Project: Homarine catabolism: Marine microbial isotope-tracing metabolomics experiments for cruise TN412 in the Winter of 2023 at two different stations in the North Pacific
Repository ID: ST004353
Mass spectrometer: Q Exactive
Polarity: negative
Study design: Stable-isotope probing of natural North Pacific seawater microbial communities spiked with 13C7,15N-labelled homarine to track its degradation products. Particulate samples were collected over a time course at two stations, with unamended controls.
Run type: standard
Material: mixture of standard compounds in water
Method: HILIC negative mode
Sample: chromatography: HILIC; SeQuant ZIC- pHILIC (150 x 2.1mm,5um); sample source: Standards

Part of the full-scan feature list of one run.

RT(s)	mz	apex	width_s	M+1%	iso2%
346	124.050	3.4e5	23	-	-
346	76.987	2.7e5	7	-	-
346	188.057	8.2e4	18	-	-
346	140.045	7.3e4	18	-	-
346	211.073	5.9e4	36	-	-
346	148.112	5.3e4	27	-	-
346	138.019	5.3e4	51	-	-
347	61.027	6.9e4	15	-	-
347	300.979	6.3e4	9	-	-
347	125.071	6.0e4	13	-	-
347	68.024	5.5e4	23	-	-
347	166.061	4.9e4	8	-	-
347	132.038	4.2e4	6	-	-
348	226.953	3.9e4	23	-	-
349	180.077	4.6e4	5	-	-
349	175.098	3.6e4	11	-	-
350	121.059	5.6e4	35	-	-
350	147.055	4.6e4	9	-	-
350	152.082	4.5e4	15	-	-
350	99.055	4.3e4	6	-	-
350	132.019	4.3e4	12	-	-
350	131.060	4.3e4	7	-	-
350	179.093	3.7e4	15	-	-
351	201.078	7.9e4	16	-	-
352	93.018	4.7e4	28	-	-
352	164.057	4.0e4	21	-	-
352	187.098	3.9e4	7	-	-
353	238.127	5.1e4	80	-	-
353	197.083	4.0e4	12	-	-
354	141.000	1.1e5	95	-	-
354	131.043	8.4e4	12	-	-
354	95.060	8.2e4	32	-	-
354	127.050	7.4e4	32	-	-
354	146.054	7.1e4	17	-	-
354	72.992	6.8e4	34	-	-
354	237.089	6.6e4	59	-	-
354	72.008	6.3e4	40	-	-
354	112.998	6.1e4	23	-	-
354	155.035	5.8e4	21	-	-
354	184.007	5.4e4	49	-	-
354	194.905	4.3e4	9	-	-
354	199.062	4.1e4	30	-	-
354	220.083	3.8e4	10	-	-
355	166.061	5.6e4	7	-	-
355	122.054	5.4e4	38	-	-
355	117.927	5.2e4	19	-	-
355	80.024	4.5e4	12	-	-
355	115.014	3.6e4	17	-	-
356	96.984	4.1e4	29	-	-
357	175.062	2.7e5	20	-	-
357	172.062	2.3e5	20	-	-
357	187.062	1.3e5	20	-	-
357	173.046	1.1e5	18	-	-
357	152.046	9.8e4	32	-	-
357	142.040	9.1e4	25	-	-
357	150.030	8.2e4	18	-	-
357	239.105	7.5e4	27	-	-
357	137.071	7.3e4	16	-	-
357	117.045	6.8e4	15	-	-
357	227.104	6.6e4	7	-	-
357	114.935	6.3e4	6	-	-
357	179.057	6.1e4	22	-	-
357	125.071	6.1e4	30	-	-
357	134.059	6.0e4	30	-	-
357	196.062	5.8e4	49	-	-
357	164.065	5.6e4	17	-	-
357	151.050	5.6e4	36	-	-
357	108.032	5.4e4	16	-	-
357	119.043	4.5e4	25	-	-
357	66.016	4.5e4	15	-	-
357	224.094	4.4e4	10	-	-
357	139.061	4.1e4	16	-	-
358	157.051	3.9e5	21	-	-
358	210.059	1.4e5	16	-	-
358	156.056	1.1e5	17	-	-
358	158.046	1.1e5	29	-	-
358	133.059	1.0e5	32	-	-
358	143.035	6.7e4	24	-	-
358	162.959	5.0e4	38	-	-
358	229.084	4.5e4	17	-	-
358	103.029	4.3e4	6	-	-
359	120.019	8.7e4	13	-	-
359	166.061	8.0e4	13	-	-
359	147.030	6.3e4	17	-	-
359	146.965	4.7e4	20	-	-
359	126.066	4.1e4	6	-	-
360	171.067	4.1e5	19	13	-
360	186.078	2.9e5	29	-	-
360	144.056	2.1e5	22	-	-
360	198.078	1.7e5	29	-	-
360	161.082	1.6e5	40	-	-
360	119.060	1.5e5	21	-	-
360	133.040	1.3e5	20	-	-
360	160.051	1.2e5	39	-	-
360	146.035	1.0e5	20	-	-
360	212.236	5.2e4	5	-	-
360	189.089	5.1e4	25	-	-
360	159.030	4.3e4	9	-	-
360	255.100	4.2e4	16	-	-
360	149.054	4.2e4	37	-	-
